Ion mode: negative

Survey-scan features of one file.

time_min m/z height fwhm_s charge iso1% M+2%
17.82 574.710 2.0e2 3 - - -
17.82 689.646 1.9e2 3 - - -
17.82 687.643 1.7e2 4 - - -
17.82 572.710 1.6e2 2 - - -
17.82 158.935 1.4e2 2 - - -
17.82 662.648 1.3e2 2 - - -
17.82 579.716 1.3e2 3 - - -
17.82 157.934 9.8e1 2 - - -
17.82 760.599 9.8e1 6 - - -
17.83 533.719 1.7e2 3 - - -
17.83 461.786 1.7e2 4 - - -
17.83 387.797 1.5e2 3 - - -
17.83 274.862 1.3e2 4 - - -
17.83 742.582 1.0e2 3 - - -
17.83 564.703 1.0e2 2 - - -
17.83 417.800 9.1e1 3 - - -
17.83 835.548 8.7e1 5 - - -
17.83 146.941 3.7e2 4 - - -
17.83 611.714 2.6e2 4 - - -
17.83 461.792 1.8e2 3 - - -
17.83 654.654 1.7e2 3 - - -
17.83 136.912 1.1e2 4 - - -
17.83 347.799 1.1e2 3 - - -
17.83 736.598 1.0e2 4 - - -
17.83 186.884 9.3e1 3 - - -
17.83 230.873 9.1e1 3 - - -
17.84 102.951 3.2e2 3 - - -
17.84 262.863 3.0e2 3 - - -
17.84 263.870 2.2e2 5 - - -
17.84 420.794 2.0e2 4 - - -
17.84 570.713 1.7e2 3 - - -
17.84 174.882 1.3e2 4 - - -
17.84 508.721 1.0e2 3 - - -
17.85 307.860 2.0e2 5 - - -
17.85 217.867 1.6e2 3 - - -
17.85 173.875 1.6e2 3 - - -
17.85 453.787 9.3e1 4 - - -
17.86 180.906 1.3e2 4 - - -
17.89 126.884 1.4e2 4 - - -
17.89 127.874 1.4e2 3 - - -
17.89 128.882 9.9e1 3 - - -
17.89 141.872 1.6e2 3 - - -
17.89 178.841 1.2e2 2 - - -
17.89 143.870 1.1e2 3 - - -
17.91 116.931 8.5e1 6 - - -
17.95 218.873 1.1e2 15 - - -
17.96 615.709 9.6e1 5 - - -
17.96 469.783 9.4e1 14 - - -
17.97 570.716 1.5e2 14 - - -
17.98 190.932 2.3e2 15 - - -
17.98 217.864 1.3e2 8 - - -
17.98 541.711 9.7e1 13 - - -
17.98 424.792 8.4e1 4 - - -
17.99 102.951 2.3e2 15 - - -
17.99 146.941 1.8e2 15 - - -
17.99 173.875 1.3e2 18 - - -
17.99 453.790 1.1e2 7 - - -
17.99 716.642 8.7e1 11 - - -
18.00 262.863 1.6e2 13 - - -
18.00 336.858 8.8e1 7 - - -
